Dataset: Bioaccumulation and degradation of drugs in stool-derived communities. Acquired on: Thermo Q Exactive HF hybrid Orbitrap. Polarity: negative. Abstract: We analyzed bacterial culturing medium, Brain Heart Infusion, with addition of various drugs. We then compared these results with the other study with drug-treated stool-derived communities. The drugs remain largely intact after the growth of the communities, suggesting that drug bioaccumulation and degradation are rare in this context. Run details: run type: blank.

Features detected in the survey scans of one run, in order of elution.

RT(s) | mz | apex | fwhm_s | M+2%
21 | 230.882 | 5.9e4 | 2 | -
21 | 334.864 | 5.6e4 | 3 | -
21 | 135.010 | 5.4e4 | 2 | -
21 | 172.867 | 5.4e4 | 2 | -
21 | 215.009 | 5.2e4 | 3 | -
21 | 235.909 | 5.1e4 | 2 | -
21 | 238.916 | 4.9e4 | 2 | -
21 | 98.906 | 4.7e4 | 2 | -
21 | 325.862 | 4.4e4 | 2 | -
21 | 303.862 | 4.0e4 | 2 | -
21 | 132.923 | 3.9e4 | 3 | -
21 | 124.954 | 3.8e4 | 2 | -
21 | 215.051 | 3.8e4 | 2 | -
21 | 404.847 | 3.4e4 | 2 | -
21 | 144.045 | 2.8e4 | 2 | -
21 | 340.855 | 2.6e4 | 2 | -
21 | 136.909 | 1.4e5 | 3 | -
21 | 228.070 | 1.3e5 | 14 | -
21 | 182.896 | 8.2e4 | 2 | -
21 | 170.870 | 7.6e4 | 2 | -
21 | 147.941 | 7.0e4 | 4 | -
21 | 195.030 | 6.9e4 | 2 | -
21 | 182.988 | 6.5e4 | 3 | -
21 | 92.006 | 6.5e4 | 4 | -
21 | 129.030 | 5.7e4 | 3 | -
21 | 126.880 | 5.7e4 | 2 | -
21 | 326.830 | 5.6e4 | 2 | -
21 | 191.928 | 5.5e4 | 3 | -
21 | 138.906 | 4.9e4 | 2 | -
21 | 150.001 | 4.8e4 | 2 | -
21 | 149.994 | 4.5e4 | 3 | -
21 | 376.813 | 4.4e4 | 2 | -
21 | 137.035 | 4.3e4 | 2 | -
21 | 384.846 | 4.3e4 | 2 | -
21 | 248.887 | 4.2e4 | 2 | -
21 | 124.040 | 4.2e4 | 2 | -
21 | 317.831 | 4.0e4 | 2 | -
21 | 118.040 | 3.9e4 | 2 | -
21 | 127.051 | 3.9e4 | 3 | -
21 | 109.040 | 3.8e4 | 3 | -
